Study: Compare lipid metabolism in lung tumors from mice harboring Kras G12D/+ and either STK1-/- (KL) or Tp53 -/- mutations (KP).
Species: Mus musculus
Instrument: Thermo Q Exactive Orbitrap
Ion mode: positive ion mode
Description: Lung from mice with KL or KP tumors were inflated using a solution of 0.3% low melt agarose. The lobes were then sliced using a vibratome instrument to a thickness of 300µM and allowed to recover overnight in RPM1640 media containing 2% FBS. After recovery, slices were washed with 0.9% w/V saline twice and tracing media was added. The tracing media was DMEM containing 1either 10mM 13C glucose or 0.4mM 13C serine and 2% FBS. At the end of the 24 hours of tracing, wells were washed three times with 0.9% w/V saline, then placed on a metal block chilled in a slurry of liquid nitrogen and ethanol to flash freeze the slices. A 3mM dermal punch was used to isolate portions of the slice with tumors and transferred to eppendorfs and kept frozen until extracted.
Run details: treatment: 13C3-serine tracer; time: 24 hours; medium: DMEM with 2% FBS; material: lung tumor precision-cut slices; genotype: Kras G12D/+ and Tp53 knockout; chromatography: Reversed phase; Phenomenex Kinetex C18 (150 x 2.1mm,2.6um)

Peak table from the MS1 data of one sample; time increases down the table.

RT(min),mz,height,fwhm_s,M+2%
12.76,1480.112,2.9e6,6,-
12.76,820.586,2.5e6,6,-
12.76,1546.161,2.0e6,5,-
12.76,803.577,1.3e6,4,-
12.76,598.540,9.5e5,15,-
12.76,620.525,8.8e5,7,-
12.77,788.662,2.3e6,5,-
12.77,1521.109,1.4e6,7,-
12.77,1494.185,1.3e6,6,-
12.78,1533.205,2.3e6,5,54
12.78,690.543,1.8e6,5,-
12.78,1531.128,1.5e6,9,-
12.78,1491.157,1.4e6,7,-
12.78,800.556,1.3e6,9,-
12.78,802.574,1.3e6,5,-
12.78,1591.185,1.1e6,6,-
12.78,1470.128,8.3e5,6,-
12.78,1483.130,8.3e5,5,-
12.78,563.465,7.2e5,4,-
12.79,774.540,7.0e6,7,-
12.79,623.503,4.3e6,5,-
12.79,847.625,3.1e6,27,-
12.79,883.758,1.7e6,14,-
12.79,764.675,1.1e6,5,-
12.79,716.595,1.0e6,7,-
12.79,915.812,9.6e5,5,-
12.79,823.668,9.5e5,7,-
12.79,581.600,6.0e6,4,-
12.79,782.651,2.4e6,7,-
12.79,526.482,2.0e6,4,-
12.79,1600.226,1.9e6,10,59
12.79,663.496,1.4e6,5,-
12.79,541.483,1.2e6,5,-
12.79,894.622,7.8e5,16,-
12.80,599.610,5.2e6,6,13
12.80,1540.167,4.8e6,10,-
12.80,888.647,1.8e6,12,-
12.80,1482.120,1.5e6,5,-
12.80,596.524,1.5e6,4,-
12.80,1547.245,1.1e6,13,-
12.80,587.540,8.4e5,6,-
12.80,743.607,8.1e5,4,-
12.81,882.755,2.9e6,15,-
12.81,696.614,1.5e6,4,-
12.81,807.635,1.4e6,7,-
12.81,1538.202,9.4e5,13,-
12.81,639.496,8.1e5,6,-
12.82,1582.215,2.2e6,10,-
12.82,1524.135,1.3e6,5,-
12.82,874.644,1.2e6,5,-
12.82,1566.183,1.1e6,8,-
12.82,561.488,7.6e5,5,-
12.83,1498.122,4.8e6,5,-
12.83,1585.237,3.4e6,5,29
12.83,520.472,1.7e6,5,-
12.83,1518.176,1.5e6,5,-
12.83,1475.124,1.2e6,5,-
12.83,826.573,8.7e5,7,-
12.83,851.635,8.6e5,8,-
12.84,734.606,5.5e6,6,12
12.84,593.570,1.2e6,7,-
12.85,605.550,8.1e6,6,-
12.85,730.576,7.4e6,7,-
12.85,599.503,6.1e6,6,11
12.85,617.514,5.8e6,6,15
12.85,708.556,3.5e6,10,23
12.85,613.555,1.5e6,6,-
12.85,1599.215,9.3e5,4,-
12.85,1611.251,9.2e5,6,-
12.85,775.631,8.5e5,8,-
12.85,841.577,6.9e5,6,-
12.85,1520.199,6.9e5,4,-
12.86,1534.178,8.2e6,4,48
12.86,1584.235,3.4e6,5,-
12.86,574.556,3.1e6,5,-
12.86,1522.177,2.3e6,5,-
12.86,1553.220,2.0e6,6,53
12.86,1507.186,1.9e6,4,-
12.86,1508.162,1.4e6,6,-
12.86,1567.188,1.0e6,7,-
12.86,758.650,9.2e5,6,-
12.86,1539.215,7.4e5,8,-
12.86,1503.147,6.9e5,4,-
12.86,1492.132,7.0e6,4,50
12.86,1573.263,3.6e6,7,59
12.86,592.566,2.9e6,6,-
12.86,1525.141,1.3e6,5,-
12.86,704.578,8.8e5,21,-
12.87,1626.242,4.7e6,5,47
12.87,606.554,3.6e6,6,-
12.87,1560.232,2.6e6,7,-
12.87,850.631,1.4e6,16,-
12.87,1551.156,7.6e5,4,-
12.87,1596.314,7.4e5,4,-
12.88,1557.232,6.6e6,5,-
12.88,790.655,3.9e6,5,-
12.88,758.606,2.8e6,7,-
12.88,805.680,2.5e6,8,16
12.88,1542.142,2.1e6,5,65
12.88,1563.220,1.7e6,7,-
12.88,655.566,1.3e6,5,-
12.88,605.537,9.8e5,7,-
12.89,1649.294,3.2e6,6,-
12.89,605.514,8.5e5,3,-
12.89,606.527,7.4e5,6,-
12.89,646.613,7.3e5,5,-
12.90,716.559,4.6e6,8,-
12.90,767.615,2.7e6,8,-
12.90,1584.191,2.0e6,5,73
12.90,1589.235,1.1e6,4,-
12.90,1545.232,1.1e6,6,-
12.91,1607.242,2.3e6,5,92
12.91,1356.910,1.0e6,7,46
12.92,816.683,1.3e6,7,-
12.92,628.603,1.2e6,6,-
12.92,1529.237,1.1e6,4,-
12.92,818.566,1.1e6,8,-
12.92,1339.883,5.0e6,8,38
12.92,802.677,3.0e6,6,19
12.92,770.558,1.5e6,8,-
12.92,587.535,1.1e6,8,-
12.92,724.564,1.1e6,5,-
12.92,764.662,9.7e5,7,-
12.92,1598.265,7.4e5,4,-
12.93,849.627,1.5e6,10,-
12.93,860.614,1.2e6,15,-
12.94,946.719,3.3e6,5,-
12.94,646.541,1.0e6,6,-
12.94,1342.893,7.1e5,7,-
12.95,763.659,2.9e6,7,-
12.95,889.700,1.6e6,12,-
12.95,808.622,7.8e5,5,-
12.96,567.498,3.0e6,6,-
12.96,853.676,1.3e6,7,-
12.97,760.621,2.9e6,6,-
12.97,820.585,1.4e6,6,-
12.97,1136.803,9.1e5,6,-
12.97,704.595,8.1e5,6,-
12.97,531.462,8.0e5,43,-
12.97,955.727,7.7e5,6,-
12.97,851.678,7.5e5,4,-
12.98,862.632,2.9e6,7,-
12.98,589.480,2.0e6,6,-
12.98,640.603,1.6e6,12,-
12.98,643.520,1.2e6,5,-
12.98,622.540,9.9e5,7,-
12.98,1625.294,8.2e5,10,-
12.99,666.639,4.0e6,6,-
12.99,695.653,2.8e6,22,-
12.99,678.603,2.0e6,6,-
12.99,790.575,9.7e5,5,-
12.99,618.582,7.3e6,6,13
12.99,600.571,6.1e6,6,11
12.99,696.614,5.3e6,5,15
12.99,573.488,1.1e6,5,-
12.99,954.724,9.5e5,7,-
12.99,850.675,8.6e5,5,-
12.99,742.538,7.4e5,21,-
13.00,872.637,7.8e6,30,-
13.00,846.621,5.7e6,32,-
13.00,973.795,2.8e6,13,-
13.00,1020.801,1.9e6,11,-
13.00,826.632,1.8e6,7,-
13.00,913.804,1.0e6,18,-
13.01,623.503,5.9e6,5,-
13.01,663.496,5.6e6,5,-
13.01,694.650,5.1e6,23,-
13.01,849.763,1.6e6,13,-
13.01,520.473,1.4e6,6,-
13.01,788.544,1.3e6,17,-
13.01,612.592,1.3e6,9,-
13.01,810.638,1.1e6,6,-
13.01,590.514,1.0e6,5,-
13.01,851.710,9.8e5,19,-
13.01,679.470,8.6e5,5,-
13.02,811.606,5.6e6,9,-
13.02,796.665,1.0e6,8,-
13.02,1001.836,7.1e5,18,-
13.03,580.566,2.3e6,5,-
13.03,873.768,1.6e6,5,-
13.04,914.664,5.4e6,6,16
13.04,836.614,3.7e6,7,-
13.04,888.648,2.9e6,7,-
13.04,562.556,2.2e6,5,-
13.04,813.547,1.8e6,21,-
13.04,975.741,1.7e6,12,-
13.04,846.600,1.7e6,5,-
13.04,848.628,1.1e6,18,-
13.04,641.606,9.6e5,15,-
13.04,797.715,8.0e5,14,-
13.04,962.792,7.4e5,13,-
13.05,774.591,2.6e6,7,-
13.05,941.699,2.0e6,12,-
13.05,836.543,1.1e6,30,-
13.05,950.780,8.5e5,10,-
13.05,876.650,7.4e5,13,-
13.05,603.535,7.2e5,12,-
13.06,793.570,1.4e6,24,-
13.06,873.641,5.0e6,31,-
13.06,864.707,2.3e6,13,31
13.06,889.651,1.9e6,7,-
13.06,896.638,1.8e6,20,-
13.06,976.745,1.3e6,12,-
13.06,815.553,8.4e5,21,-
13.06,808.622,7.5e5,7,-
13.06,859.666,7.1e5,8,-
13.07,925.725,5.4e6,13,-
13.07,867.718,4.0e6,10,31
13.07,951.820,1.8e6,23,-
13.07,875.710,1.5e6,12,-
13.07,927.733,1.4e6,10,-
13.07,977.836,1.2e6,15,-
13.07,638.608,1.0e6,6,-
13.07,955.833,8.4e5,25,-
13.08,758.222,3.5e6,5,48
13.08,821.650,1.4e6,12,-
13.08,912.802,1.4e6,19,-
13.09,791.563,4.5e6,52,-
13.09,804.591,2.8e6,5,-
13.09,762.528,8.3e5,23,-
13.10,848.653,2.6e6,8,-
13.10,976.833,1.5e6,23,-
13.10,829.678,9.4e5,10,-
13.10,646.540,7.6e5,7,-
13.11,929.827,7.2e6,20,-
13.11,798.638,5.3e6,16,-
13.11,926.729,3.7e6,13,-
13.11,756.591,3.7e6,6,-
13.11,794.706,3.6e6,19,-
13.11,655.470,2.3e6,5,-
13.11,898.654,2.2e6,20,-
13.11,780.625,2.2e6,6,-
13.11,742.574,1.4e6,14,-
13.11,689.644,1.0e6,7,-
13.11,894.620,1.0e6,13,-
13.11,835.759,7.9e5,19,-
13.11,592.530,7.4e5,5,-
13.11,818.590,7.3e5,15,-
13.11,878.684,7.2e5,2,-
13.12,810.682,4.0e6,5,-
13.12,572.525,2.2e6,6,-
13.12,629.597,9.8e5,7,-
13.12,844.721,8.9e5,13,-
13.12,703.646,8.3e5,4,-
13.13,768.589,3.8e6,8,-
13.13,666.579,7.1e6,6,-
13.13,689.511,2.9e6,6,-
13.13,931.834,2.5e6,17,-
13.13,824.607,1.9e6,7,-
13.14,537.488,4.7e6,5,8
13.14,667.530,4.3e6,5,-
13.14,649.519,1.9e6,6,-
13.14,948.735,1.3e6,4,-
13.14,804.625,1.1e6,12,-
13.14,837.547,9.7e5,38,-
13.14,682.554,9.2e5,4,-
13.14,608.577,7.8e5,5,-
13.14,828.744,7.2e5,18,-
13.15,798.718,7.5e5,14,-
13.16,799.606,2.3e6,10,-
13.16,631.470,1.8e6,5,-
13.17,706.576,2.8e6,4,-
13.17,857.710,2.5e6,7,18
13.17,854.708,2.1e6,5,-
13.17,792.567,1.3e6,14,-
13.17,812.615,1.1e6,5,-
13.17,897.642,1.1e6,20,-
13.17,1177.830,1.0e6,6,-
13.17,668.586,7.7e5,6,-
13.18,1122.774,3.1e6,5,24
13.18,843.718,1.6e6,10,-
13.18,892.815,1.5e6,14,-
13.19,903.763,1.6e6,12,-
13.19,992.760,9.4e5,4,-
13.20,1000.834,1.0e6,23,-
13.20,606.582,8.0e5,6,-
13.20,812.544,3.3e6,26,-
13.20,974.751,1.6e6,6,50
13.20,704.578,8.8e5,14,-
13.20,784.612,8.2e5,4,-
13.21,872.616,1.2e6,6,-
13.22,882.791,7.0e6,16,22
13.22,793.702,6.7e6,18,-
13.22,696.614,1.9e6,7,-
13.22,767.686,1.7e6,10,-
13.22,804.640,1.6e6,8,-
13.22,673.591,1.2e6,10,-
13.22,695.573,1.1e6,10,-
13.22,589.556,8.4e5,6,-
13.23,665.511,5.9e6,5,14
13.23,914.664,4.2e6,7,22
13.23,620.598,3.6e6,5,-
13.23,790.693,3.3e6,14,25
13.23,902.759,2.2e6,14,-
13.23,899.656,1.4e6,18,-
13.23,672.556,9.6e5,5,-
13.23,738.580,9.2e5,12,-
13.23,979.842,8.9e5,21,-
13.23,587.549,8.4e5,7,-
13.23,840.707,7.8e5,20,-
13.24,860.637,1.7e6,13,-
13.24,819.693,1.6e6,5,-
13.24,960.735,1.4e6,7,-
13.24,802.573,1.3e6,7,-
13.24,698.630,1.2e6,5,-
13.24,681.486,1.2e6,4,-
13.24,781.630,1.1e6,13,-
13.24,840.575,7.8e5,21,-
13.25,625.519,8.2e6,5,10
13.25,823.640,4.2e6,13,-
13.25,812.617,1.2e6,5,-
13.25,554.513,1.1e6,7,-
13.25,764.676,1.1e6,10,-
13.25,626.572,9.6e5,8,-
13.25,768.689,8.9e5,10,-
13.26,698.255,3.2e6,5,40
13.27,806.648,3.9e6,4,31
13.27,891.811,2.3e6,14,-
13.27,604.602,2.1e6,6,-
13.27,806.607,2.1e6,6,-
13.27,666.545,1.7e6,6,-
13.27,622.614,1.5e6,5,-
13.27,855.740,1.2e6,10,-
13.27,906.792,1.2e6,17,-
13.27,693.545,1.1e6,4,-
13.27,861.641,1.1e6,10,-
13.27,608.527,1.0e6,5,-
13.27,618.546,1.0e6,5,-
13.27,866.840,8.9e5,12,-
13.27,908.768,8.8e5,7,-
13.27,827.662,8.8e5,8,-
13.27,686.605,8.2e5,5,-
13.27,874.725,7.1e5,9,-
13.27,858.751,1.7e6,12,-
13.27,582.582,1.3e6,4,-
13.27,688.573,1.0e6,15,-
13.27,951.741,8.4e5,12,-
13.27,877.725,7.8e5,13,-
13.28,598.540,2.6e6,6,-
13.28,775.668,2.5e6,6,24
13.28,616.530,2.1e6,5,-
13.28,1136.804,1.8e6,5,43
13.28,646.561,1.3e6,15,-
13.28,867.842,8.4e5,14,-
13.29,804.590,8.2e6,5,11
13.29,619.529,7.0e6,6,11
13.29,641.511,5.5e6,4,-
13.29,563.503,3.3e6,6,-
13.29,901.726,2.8e6,7,25
13.29,632.597,2.5e6,5,-
13.29,1276.354,2.1e6,7,-
13.29,614.587,2.0e6,4,-
13.29,997.805,1.8e6,12,-
13.29,1074.773,1.8e6,5,23
13.29,712.579,1.4e6,7,-
13.29,875.778,1.4e6,9,-
13.29,845.711,1.3e6,4,-
13.29,846.637,1.2e6,4,-
13.29,856.745,9.9e5,10,-
13.29,917.701,9.1e5,12,-
13.29,933.810,8.0e5,21,-
13.30,718.610,5.0e6,6,16
13.30,745.622,1.8e6,5,-
13.30,540.535,1.8e6,5,-
13.30,828.647,1.7e6,6,-
13.31,682.634,2.6e6,4,-
13.31,851.670,1.8e6,6,-
13.32,832.663,2.4e6,5,28
13.32,648.629,2.3e6,7,21
13.32,802.690,1.6e6,5,-
13.32,648.556,8.9e5,6,-
13.33,1574.329,2.2e6,4,57
13.33,826.626,9.2e5,5,-
13.33,850.668,3.3e6,6,-
13.34,630.618,2.9e6,7,22
13.35,1624.356,1.4e6,5,-
13.35,839.699,1.1e6,2,-
13.36,748.587,3.3e6,7,-
13.36,1584.315,1.0e6,7,-
13.36,1623.360,7.9e5,6,-
13.37,852.646,2.2e6,8,-
13.37,830.606,1.1e6,7,-
13.37,1637.333,7.9e5,5,-
13.37,754.574,7.6e5,6,-
13.38,1603.308,3.1e6,5,58
13.38,757.594,2.0e6,15,-
13.38,1585.317,1.7e6,3,-
13.38,1679.341,1.5e6,4,-
13.38,1547.246,1.3e6,6,-
13.39,594.582,7.8e6,7,11
13.39,1593.268,2.1e6,5,-
13.40,851.640,2.9e6,8,-
13.40,1635.417,1.2e6,5,91
13.40,1648.343,1.2e6,6,-
13.40,825.748,1.2e6,7,-
13.40,833.157,1.1e6,6,-
13.40,831.607,7.8e5,5,-
13.41,792.640,3.5e6,9,-
13.41,789.548,7.5e5,12,-
13.42,756.589,3.6e6,11,-
